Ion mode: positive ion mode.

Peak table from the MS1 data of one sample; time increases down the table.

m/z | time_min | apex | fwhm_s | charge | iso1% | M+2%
117.937 | 0.07 | 1.7e1 | 4 | - | - | -
102.010 | 0.08 | 6.8e0 | 7 | - | - | -
336.818 | 0.08 | 4.1e0 | 5 | - | - | -
149.952 | 0.08 | 1.9e1 | 4 | - | - | -
141.000 | 0.09 | 8.3e0 | 7 | - | - | -
113.971 | 0.12 | 2.7e1 | 6 | - | - | -
111.032 | 0.12 | 2.6e1 | 9 | - | - | -
200.992 | 0.14 | 7.0e0 | 5 | - | - | -
107.067 | 0.14 | 5.8e0 | 3 | - | - | -
130.974 | 0.16 | 7.9e1 | 18 | - | - | -
131.984 | 0.16 | 5.1e0 | 5 | - | - | -
193.920 | 0.18 | 1.2e1 | 3 | - | - | -
107.950 | 0.18 | 8.1e0 | 6 | - | - | -
145.928 | 0.19 | 1.7e1 | 4 | - | - | -
515.685 | 0.19 | 2.0e0 | 4 | - | - | -
203.042 | 0.21 | 4.1e0 | 6 | - | - | -
102.092 | 0.22 | 8.1e0 | 6 | - | - | -
182.973 | 0.23 | 1.7e1 | 5 | - | - | -
114.976 | 0.23 | 1.3e1 | 3 | - | - | -
187.947 | 0.23 | 5.1e0 | 5 | - | - | -
107.073 | 0.24 | 5.8e0 | 3 | - | - | -
110.026 | 0.24 | 3.0e0 | 3 | - | - | -
128.960 | 0.25 | 2.3e1 | 6 | - | - | -
130.006 | 0.25 | 7.1e0 | 4 | - | - | -
149.961 | 0.27 | 1.6e1 | 6 | - | - | -
156.999 | 0.27 | 4.5e0 | 4 | - | - | -
113.969 | 0.28 | 3.7e1 | 5 | - | - | -
156.964 | 0.28 | 8.7e0 | 5 | - | - | -
288.896 | 0.31 | 2.0e0 | 4 | - | - | -
175.039 | 0.32 | 3.0e0 | 5 | - | - | -
135.944 | 0.34 | 1.8e1 | 4 | - | - | -
142.967 | 0.34 | 1.7e1 | 4 | - | - | -
187.980 | 0.36 | 8.1e0 | 3 | - | - | -
156.972 | 0.37 | 1.7e1 | 4 | - | - | -
140.986 | 0.37 | 8.1e0 | 4 | - | - | -
107.967 | 0.37 | 6.1e0 | 4 | - | - | -
106.992 | 0.37 | 3.0e0 | 5 | - | - | -
102.092 | 0.39 | 4.1e0 | 3 | - | - | -
143.958 | 0.40 | 2.5e1 | 6 | - | - | -
107.953 | 0.40 | 1.0e1 | 5 | - | - | -
100.516 | 0.40 | 3.0e0 | 3 | - | - | -
119.068 | 0.41 | 7.1e0 | 4 | - | - | -
124.959 | 0.41 | 4.3e0 | 5 | - | - | -
171.993 | 0.42 | 3.0e0 | 6 | - | - | -
117.935 | 0.43 | 1.5e1 | 10 | - | - | -
142.986 | 0.43 | 1.3e1 | 4 | - | - | -
101.975 | 0.43 | 3.0e0 | 3 | - | - | -
128.045 | 0.44 | 5.1e0 | 4 | - | - | -
129.032 | 0.45 | 9.1e0 | 4 | - | - | -
114.075 | 0.45 | 4.1e0 | 5 | - | - | -
128.958 | 0.46 | 2.0e1 | 6 | - | - | -
153.955 | 0.46 | 8.1e0 | 4 | - | - | -
223.067 | 0.46 | 4.6e0 | 8 | - | - | -
195.921 | 0.48 | 7.1e0 | 4 | - | - | -
172.014 | 0.49 | 5.1e0 | 5 | - | - | -
100.517 | 0.50 | 2.0e0 | 6 | - | - | -
111.028 | 0.52 | 2.4e1 | 5 | - | - | -
130.011 | 0.52 | 1.1e1 | 4 | - | - | -
236.946 | 0.52 | 1.3e1 | 5 | - | - | -
102.016 | 0.53 | 5.1e0 | 4 | - | - | -
158.007 | 0.55 | 1.6e1 | 4 | - | - | -
140.959 | 0.55 | 7.1e0 | 5 | - | - | -
109.962 | 0.55 | 2.0e0 | 5 | - | - | -
118.947 | 0.56 | 1.3e1 | 7 | - | - | -
107.954 | 0.56 | 1.3e1 | 4 | - | - | -
139.987 | 0.56 | 1.2e1 | 2 | - | - | -
154.962 | 0.56 | 6.2e0 | 4 | - | - | -
114.977 | 0.57 | 1.2e1 | 5 | - | - | -
158.022 | 0.58 | 1.4e1 | 5 | - | - | -
151.952 | 0.59 | 8.1e0 | 7 | - | - | -
128.954 | 0.61 | 1.7e1 | 5 | - | - | -
111.977 | 0.61 | 3.0e0 | 4 | - | - | -
113.970 | 0.62 | 2.5e1 | 5 | - | - | -
159.978 | 0.63 | 1.8e1 | 6 | - | - | -
101.042 | 0.63 | 9.1e0 | 4 | - | - | -
130.973 | 0.63 | 6.6e1 | 10 | - | - | -
130.004 | 0.63 | 8.2e0 | 4 | - | - | -
146.970 | 0.63 | 4.1e0 | 4 | - | - | -
186.965 | 0.65 | 4.2e1 | 5 | - | - | -
156.968 | 0.65 | 1.3e1 | 5 | - | - | -
155.981 | 0.65 | 4.1e0 | 4 | - | - | -
110.031 | 0.65 | 3.0e0 | 3 | - | - | -
118.943 | 0.67 | 9.1e0 | 4 | - | - | -
146.171 | 0.68 | 3.5e1 | 4 | - | - | -
100.029 | 0.69 | 4.4e1 | 4 | - | - | -
129.034 | 0.70 | 8.5e1 | 4 | - | - | -
184.970 | 0.70 | 5.8e1 | 3 | - | - | -
156.018 | 0.70 | 5.3e1 | 4 | - | - | -
117.952 | 0.70 | 2.6e1 | 3 | - | - | -
755.847 | 0.70 | 2.0e1 | 2 | - | - | -
201.979 | 0.71 | 8.9e1 | 3 | - | - | -
133.001 | 0.71 | 5.2e1 | 3 | - | - | -
183.970 | 0.71 | 4.1e1 | 4 | - | - | -
110.269 | 0.71 | 2.7e1 | 3 | - | - | -
152.045 | 0.73 | 7.8e1 | 4 | - | - | -
1252.445 | 0.79 | 8.6e1 | 4 | - | - | -
104.073 | 0.85 | 8.6e1 | 3 | - | - | -
120.069 | 0.85 | 8.5e1 | 4 | - | - | -
118.093 | 0.86 | 9.7e1 | 4 | - | - | -
652.244 | 0.94 | 7.3e1 | 3 | - | - | -
115.044 | 0.94 | 3.6e1 | 3 | - | - | -
259.088 | 0.95 | 6.5e1 | 2 | - | - | -
161.094 | 0.95 | 5.1e1 | 6 | - | - | -
775.147 | 0.97 | 4.2e1 | 5 | - | - | -
134.046 | 0.97 | 3.5e1 | 6 | - | - | -
138.064 | 0.99 | 5.1e1 | 3 | - | - | -
141.956 | 1.02 | 2.2e1 | 3 | - | - | -
133.070 | 1.02 | 1.4e1 | 5 | - | - | -
360.180 | 1.02 | 1.2e1 | 5 | - | - | -
157.014 | 1.03 | 5.8e1 | 3 | - | - | -
276.004 | 1.04 | 3.7e1 | 5 | - | - | -
291.005 | 1.04 | 9.5e0 | 3 | - | - | -
172.978 | 1.06 | 1.2e1 | 4 | - | - | -
141.017 | 1.07 | 3.7e1 | 3 | - | - | -
339.122 | 1.08 | 2.9e1 | 4 | - | - | -
448.170 | 1.08 | 5.1e0 | 4 | - | - | -
113.959 | 1.09 | 1.2e1 | 5 | - | - | -
265.014 | 1.10 | 2.0e1 | 4 | - | - | -
395.008 | 1.10 | 9.1e0 | 4 | - | - | -
184.070 | 1.10 | 6.6e0 | 4 | - | - | -
321.971 | 1.11 | 7.0e1 | 5 | - | - | -
277.026 | 1.11 | 5.0e1 | 6 | - | - | -
147.080 | 1.11 | 3.8e1 | 4 | - | - | -
182.971 | 1.11 | 5.1e0 | 4 | - | - | -
517.007 | 1.12 | 2.0e1 | 3 | - | - | -
101.031 | 1.12 | 3.1e1 | 6 | - | - | -
149.060 | 1.12 | 6.1e0 | 4 | - | - | -
165.055 | 1.12 | 5.1e0 | 4 | - | - | -
139.038 | 1.13 | 3.4e1 | 5 | - | - | -
364.977 | 1.13 | 2.1e1 | 4 | - | - | -
397.016 | 1.13 | 1.3e1 | 6 | - | - | -
261.035 | 1.14 | 2.0e1 | 3 | - | - | -
143.044 | 1.15 | 6.8e0 | 4 | - | - | -
407.998 | 1.16 | 1.0e1 | 5 | - | - | -
215.016 | 1.18 | 7.7e1 | 12 | - | - | -
327.934 | 1.18 | 1.1e1 | 5 | - | - | -
110.014 | 1.19 | 4.1e0 | 4 | - | - | -
270.983 | 1.20 | 3.9e1 | 3 | - | - | -
111.030 | 1.21 | 2.8e1 | 9 | - | - | -
148.070 | 1.23 | 4.9e1 | 6 | - | - | -
139.024 | 1.23 | 1.4e1 | 4 | - | - | -
277.934 | 1.23 | 8.1e0 | 7 | - | - | -
127.044 | 1.24 | 1.7e1 | 5 | - | - | -
143.965 | 1.28 | 1.6e1 | 3 | - | - | -
116.070 | 1.28 | 7.1e0 | 4 | - | - | -
146.968 | 1.29 | 4.1e0 | 4 | - | - | -
119.087 | 1.29 | 1.0e1 | 5 | - | - | -
189.038 | 1.30 | 1.1e1 | 4 | - | - | -
141.966 | 1.33 | 9.0e1 | 12 | - | - | -
127.034 | 1.33 | 1.1e1 | 2 | - | - | -
158.968 | 1.34 | 6.2e1 | 10 | - | - | -
125.027 | 1.35 | 1.0e1 | 4 | - | - | -
309.101 | 1.36 | 9.7e1 | 5 | - | - | -
113.969 | 1.36 | 2.2e1 | 5 | - | - | -
102.056 | 1.36 | 5.4e0 | 5 | - | - | -
227.021 | 1.37 | 8.5e1 | 7 | - | - | -
347.944 | 1.38 | 1.8e1 | 5 | - | - | -
129.020 | 1.40 | 1.2e1 | 5 | - | - | -
169.021 | 1.40 | 6.7e1 | 4 | - | - | -
245.017 | 1.41 | 1.0e1 | 5 | - | - | -
128.953 | 1.43 | 1.6e1 | 7 | - | - | -
134.045 | 1.43 | 8.1e0 | 3 | - | - | -
179.058 | 1.45 | 5.9e1 | 6 | - | - | -
251.075 | 1.45 | 5.9e1 | 5 | - | - | -
431.038 | 1.47 | 3.5e1 | 5 | - | - | -
125.028 | 1.48 | 6.2e1 | 5 | - | - | -
261.059 | 1.48 | 3.2e1 | 4 | - | - | -
123.062 | 1.49 | 2.7e1 | 4 | - | - | -
143.038 | 1.50 | 7.1e1 | 4 | - | - | -
322.093 | 1.50 | 6.4e1 | 3 | - | - | -
201.959 | 1.50 | 2.7e1 | 3 | - | - | -
229.018 | 1.50 | 1.2e1 | 4 | - | - | -
157.019 | 1.51 | 8.6e1 | 2 | - | - | -
175.028 | 1.51 | 7.4e1 | 4 | - | - | -
147.034 | 1.51 | 6.9e1 | 3 | - | - | -
332.131 | 1.51 | 1.4e1 | 4 | - | - | -
335.944 | 1.51 | 5.9e1 | 5 | - | - | -
314.968 | 1.52 | 1.5e1 | 3 | - | - | -
143.953 | 1.53 | 1.4e1 | 4 | - | - | -
128.958 | 1.56 | 2.3e1 | 5 | - | - | -
159.981 | 1.56 | 5.1e0 | 5 | - | - | -
166.082 | 1.57 | 2.3e1 | 6 | - | - | -
142.958 | 1.58 | 7.1e0 | 3 | - | - | -
130.969 | 1.59 | 3.3e1 | 5 | - | - | -
238.970 | 1.61 | 7.0e0 | 4 | - | - | -
128.964 | 1.62 | 1.5e1 | 5 | - | - | -
117.944 | 1.62 | 6.8e0 | 4 | - | - | -
120.080 | 1.62 | 1.1e1 | 4 | - | - | -
114.074 | 1.63 | 5.1e0 | 5 | - | - | -
120.070 | 1.63 | 4.5e0 | 5 | - | - | -
254.988 | 1.64 | 6.1e0 | 4 | - | - | -
113.966 | 1.65 | 1.9e1 | 9 | - | - | -
203.970 | 1.66 | 5.1e0 | 6 | - | - | -
449.809 | 1.67 | 3.0e0 | 4 | - | - | -
130.973 | 1.69 | 5.3e1 | 21 | - | - | -
643.191 | 1.69 | 7.8e0 | 4 | - | - | -
102.093 | 1.69 | 6.1e0 | 4 | - | - | -
141.963 | 1.70 | 9.0e1 | 4 | - | - | -
154.979 | 1.70 | 1.2e1 | 4 | - | - | -
121.070 | 1.71 | 2.2e1 | 3 | - | - | -
147.048 | 1.71 | 1.2e1 | 5 | - | - | -
137.063 | 1.73 | 5.1e0 | 4 | - | - | -
143.965 | 1.74 | 2.5e1 | 4 | - | - | -
118.941 | 1.74 | 7.1e0 | 7 | - | - | -
101.060 | 1.74 | 6.3e0 | 5 | - | - | -
130.009 | 1.75 | 8.2e0 | 7 | - | - | -
186.961 | 1.76 | 3.1e1 | 8 | - | - | -
182.075 | 1.76 | 1.6e1 | 2 | - | - | -
117.936 | 1.77 | 9.1e0 | 5 | - | - | -
148.068 | 1.78 | 1.0e1 | 5 | - | - | -
183.968 | 1.78 | 4.1e0 | 4 | - | - | -
128.958 | 1.78 | 2.6e1 | 8 | - | - | -
190.072 | 1.78 | 1.4e1 | 6 | - | - | -
117.956 | 1.80 | 4.2e0 | 6 | - | - | -
129.036 | 1.81 | 1.4e1 | 4 | - | - | -
268.988 | 1.82 | 4.8e0 | 4 | - | - | -
102.103 | 1.84 | 4.1e0 | 4 | - | - | -
229.165 | 1.86 | 6.8e1 | 3 | - | - | -
130.058 | 1.89 | 2.1e1 | 4 | - | - | -
213.981 | 1.91 | 5.1e1 | 4 | - | - | -
221.088 | 1.91 | 3.0e1 | 3 | - | - | -
158.029 | 1.94 | 7.1e0 | 3 | - | - | -
129.031 | 1.94 | 5.7e0 | 5 | - | - | -
139.984 | 1.94 | 5.1e0 | 5 | - | - | -
130.974 | 1.95 | 4.8e1 | 3 | - | - | -
161.030 | 1.96 | 3.3e0 | 4 | - | - | -
113.965 | 1.98 | 2.7e1 | 8 | - | - | -
102.093 | 2.00 | 1.0e1 | 4 | - | - | -
635.215 | 2.00 | 4.1e0 | 4 | - | - | -
114.980 | 2.01 | 1.4e1 | 4 | - | - | -
153.063 | 2.01 | 7.9e0 | 5 | - | - | -
201.976 | 2.02 | 4.1e0 | 6 | - | - | -
117.942 | 2.02 | 3.0e0 | 4 | - | - | -
101.057 | 2.03 | 8.1e0 | 6 | - | - | -
134.049 | 2.06 | 5.1e0 | 3 | - | - | -
143.965 | 2.11 | 1.7e1 | 4 | - | - | -
172.001 | 2.11 | 1.4e1 | 6 | - | - | -
171.034 | 2.15 | 5.8e1 | 4 | - | - | -
102.095 | 2.16 | 6.1e0 | 6 | - | - | -
114.974 | 2.17 | 1.6e1 | 4 | - | - | -
102.029 | 2.20 | 1.1e1 | 2 | - | - | -
141.963 | 2.22 | 7.1e1 | 12 | - | - | -
113.967 | 2.22 | 3.5e1 | 7 | - | - | -
130.971 | 2.22 | 7.7e1 | 6 | - | - | -
111.029 | 2.22 | 3.4e1 | 5 | - | - | -
241.179 | 2.22 | 9.1e0 | 4 | - | - | -
128.953 | 2.23 | 1.8e1 | 7 | - | - | -
114.970 | 2.23 | 1.4e1 | 5 | - | - | -
119.060 | 2.24 | 7.1e0 | 5 | - | - | -
159.970 | 2.27 | 1.1e1 | 4 | - | - | -
143.045 | 2.28 | 6.1e0 | 5 | - | - | -
131.982 | 2.29 | 7.1e0 | 4 | - | - | -
141.056 | 2.31 | 2.0e1 | 3 | - | - | -
110.021 | 2.31 | 1.3e1 | 8 | - | - | -
110.042 | 2.31 | 4.4e0 | 5 | - | - | -
143.961 | 2.32 | 1.7e1 | 4 | - | - | -
114.978 | 2.32 | 1.5e1 | 5 | - | - | -
116.982 | 2.33 | 7.1e0 | 4 | - | - | -
202.955 | 2.34 | 1.8e1 | 5 | - | - | -
111.976 | 2.34 | 8.1e0 | 5 | - | - | -
156.980 | 2.35 | 1.3e1 | 6 | - | - | -
271.068 | 2.36 | 1.9e1 | 5 | - | - | -
100.513 | 2.37 | 8.1e0 | 8 | - | - | -
139.968 | 2.37 | 8.1e0 | 4 | - | - | -
141.966 | 2.38 | 7.2e1 | 6 | - | - | -
130.970 | 2.38 | 6.3e1 | 9 | - | - | -
112.022 | 2.38 | 9.1e0 | 7 | - | - | -
102.012 | 2.38 | 8.7e0 | 5 | - | - | -
113.969 | 2.39 | 3.1e1 | 5 | - | - | -
159.965 | 2.39 | 1.2e1 | 5 | - | - | -
186.963 | 2.40 | 4.2e1 | 10 | - | - | -
149.969 | 2.40 | 7.1e0 | 5 | - | - | -
143.038 | 2.41 | 7.1e0 | 5 | - | - | -
166.094 | 2.44 | 9.1e0 | 3 | - | - | -
111.983 | 2.46 | 6.1e0 | 9 | - | - | -
130.975 | 2.47 | 7.0e1 | 5 | - | - | -
147.981 | 2.47 | 8.1e0 | 4 | - | - | -
193.957 | 2.47 | 4.1e0 | 5 | - | - | -
100.514 | 2.49 | 1.1e1 | 5 | - | - | -
139.975 | 2.49 | 9.5e0 | 7 | - | - | -
210.934 | 2.51 | 9.1e0 | 4 | - | - | -
111.530 | 2.53 | 4.1e0 | 4 | - | - | -
130.971 | 2.54 | 7.1e1 | 7 | - | - | -
202.953 | 2.55 | 2.1e1 | 4 | - | - | -
156.969 | 2.60 | 1.7e1 | 5 | - | - | -
112.962 | 2.60 | 8.1e0 | 8 | - | - | -
113.970 | 2.61 | 3.4e1 | 3 | - | - | -
158.004 | 2.61 | 3.1e1 | 4 | - | - | -
128.955 | 2.61 | 2.9e1 | 4 | - | - | -
143.975 | 2.61 | 8.6e0 | 3 | - | - | -
100.516 | 2.61 | 8.4e0 | 5 | - | - | -
114.973 | 2.63 | 1.1e1 | 6 | - | - | -
112.022 | 2.64 | 1.3e1 | 6 | - | - | -
353.086 | 2.65 | 2.7e1 | 3 | - | - | -
143.951 | 2.65 | 5.1e0 | 4 | - | - | -
187.975 | 2.65 | 5.1e0 | 5 | - | - | -
347.133 | 2.66 | 9.1e0 | 3 | - | - | -
141.961 | 2.67 | 5.9e1 | 7 | - | - | -
115.114 | 2.67 | 3.0e0 | 3 | - | - | -
110.016 | 2.69 | 1.1e1 | 3 | - | - | -
157.036 | 2.70 | 9.1e0 | 5 | - | - | -
145.937 | 2.70 | 6.1e0 | 5 | - | - | -
113.969 | 2.71 | 2.7e1 | 4 | - | - | -
202.943 | 2.71 | 1.4e1 | 4 | - | - | -
309.099 | 2.71 | 1.0e1 | 5 | - | - | -
102.011 | 2.71 | 8.5e0 | 7 | - | - | -
101.045 | 2.72 | 1.2e1 | 5 | - | - | -
130.968 | 2.75 | 5.1e1 | 5 | - | - | -
131.968 | 2.76 | 5.1e0 | 3 | - | - | -
405.161 | 2.77 | 5.0e1 | 3 | - | - | -
110.023 | 2.77 | 1.6e1 | 4 | - | - | -
111.021 | 2.78 | 3.8e1 | 5 | - | - | -
110.020 | 2.84 | 2.0e1 | 6 | - | - | -
110.028 | 2.86 | 1.4e1 | 5 | - | - | -
221.065 | 2.87 | 3.0e0 | 3 | - | - | -
113.965 | 2.88 | 4.0e1 | 10 | - | - | -
184.998 | 2.88 | 1.1e1 | 4 | - | - | -
145.967 | 2.88 | 5.1e0 | 6 | - | - | -
158.009 | 2.89 | 3.0e1 | 4 | - | - | -
113.969 | 2.92 | 3.4e1 | 6 | - | - | -
211.071 | 2.92 | 7.1e0 | 4 | - | - | -
139.023 | 2.93 | 1.3e1 | 5 | - | - | -
154.993 | 2.93 | 1.5e1 | 6 | - | - | -
186.960 | 2.95 | 4.5e1 | 4 | - | - | -
184.968 | 2.95 | 9.1e0 | 8 | - | - | -
303.066 | 2.95 | 3.0e0 | 4 | - | - | -
111.028 | 2.96 | 4.9e1 | 8 | - | - | -
172.007 | 2.98 | 1.7e1 | 3 | - | - | -
142.967 | 2.98 | 9.1e0 | 5 | - | - | -
107.069 | 2.98 | 5.1e0 | 4 | - | - | -
261.133 | 2.99 | 1.5e1 | 4 | - | - | -
130.971 | 3.01 | 7.5e1 | 11 | - | - | -
102.029 | 3.02 | 1.4e1 | 3 | - | - | -
143.051 | 3.02 | 8.7e0 | 3 | - | - | -
139.029 | 3.03 | 1.5e1 | 5 | - | - | -
111.978 | 3.03 | 7.9e0 | 3 | - | - | -
183.008 | 3.04 | 1.1e1 | 3 | - | - | -
141.966 | 3.04 | 5.9e1 | 10 | - | - | -
182.968 | 3.04 | 1.2e1 | 4 | - | - | -
130.008 | 3.04 | 1.0e1 | 4 | - | - | -
110.017 | 3.05 | 1.7e1 | 4 | - | - | -
102.018 | 3.06 | 1.5e1 | 10 | - | - | -
113.967 | 3.08 | 3.0e1 | 7 | - | - | -
156.961 | 3.09 | 1.4e1 | 5 | - | - | -
111.029 | 3.09 | 4.7e1 | 5 | - | - | -
158.010 | 3.10 | 3.3e1 | 8 | - | - | -
130.967 | 3.12 | 6.0e1 | 5 | - | - | -
139.023 | 3.12 | 1.7e1 | 9 | - | - | -
112.965 | 3.13 | 9.4e0 | 4 | - | - | -
130.971 | 3.14 | 6.3e1 | 8 | - | - | -
111.024 | 3.15 | 4.9e1 | 16 | - | - | -
199.988 | 3.15 | 8.0e0 | 5 | - | - | -
129.042 | 3.17 | 8.1e0 | 5 | - | - | -
100.509 | 3.17 | 7.1e0 | 5 | - | - | -
111.977 | 3.17 | 4.1e0 | 3 | - | - | -
114.974 | 3.19 | 1.2e1 | 7 | - | - | -
110.019 | 3.20 | 1.7e1 | 9 | - | - | -
149.942 | 3.23 | 7.1e0 | 4 | - | - | -
128.952 | 3.26 | 2.7e1 | 3 | - | - | -
100.501 | 3.26 | 4.1e0 | 4 | - | - | -
137.976 | 3.26 | 3.9e0 | 3 | - | - | -
139.027 | 3.28 | 1.6e1 | 5 | - | - | -
338.094 | 3.30 | 4.5e1 | 2 | - | - | -
182.970 | 3.31 | 1.5e1 | 4 | - | - | -
139.034 | 3.32 | 1.4e1 | 5 | - | - | -
441.119 | 3.33 | 5.0e1 | 3 | - | - | -
171.070 | 3.33 | 1.9e1 | 3 | - | - | -
112.024 | 3.34 | 1.3e1 | 4 | - | - | -
155.010 | 3.34 | 1.1e1 | 4 | - | - | -
234.954 | 3.34 | 7.1e0 | 5 | - | - | -
142.962 | 3.34 | 6.0e0 | 4 | - | - | -
148.980 | 3.34 | 3.4e0 | 4 | - | - | -
114.974 | 3.35 | 1.3e1 | 3 | - | - | -
202.951 | 3.35 | 7.5e0 | 5 | - | - | -
130.972 | 3.36 | 6.4e1 | 9 | - | - | -
143.968 | 3.36 | 1.0e1 | 4 | - | - | -
621.134 | 3.37 | 1.6e1 | 4 | - | - | -
139.971 | 3.37 | 6.4e0 | 4 | - | - | -
599.160 | 3.38 | 6.1e1 | 3 | - | - | -
141.964 | 3.38 | 5.2e1 | 14 | - | - | -
171.990 | 3.40 | 1.3e1 | 3 | - | - | -
121.027 | 3.42 | 2.4e1 | 3 | - | - | -
111.019 | 3.42 | 3.5e1 | 2 | - | - | -
184.984 | 3.43 | 8.9e0 | 6 | - | - | -
395.136 | 3.45 | 1.5e1 | 3 | - | - | -
186.960 | 3.46 | 4.5e1 | 5 | - | - | -
115.000 | 3.48 | 6.8e0 | 3 | - | - | -
158.009 | 3.48 | 3.2e1 | 10 | - | - | -
611.172 | 3.51 | 3.1e1 | 4 | - | - | -
102.023 | 3.51 | 1.1e1 | 7 | - | - | -
177.063 | 3.51 | 4.1e0 | 5 | - | - | -
113.966 | 3.52 | 3.1e1 | 5 | - | - | -
112.013 | 3.52 | 1.6e1 | 8 | - | - | -
129.044 | 3.52 | 1.0e1 | 4 | - | - | -
176.990 | 3.53 | 4.1e0 | 5 | - | - | -
187.948 | 3.53 | 5.1e0 | 3 | - | - | -
113.971 | 3.54 | 3.3e1 | 8 | - | - | -
186.967 | 3.56 | 4.9e1 | 6 | - | - | -
117.943 | 3.57 | 8.7e0 | 4 | - | - | -
140.962 | 3.57 | 4.1e0 | 4 | - | - | -
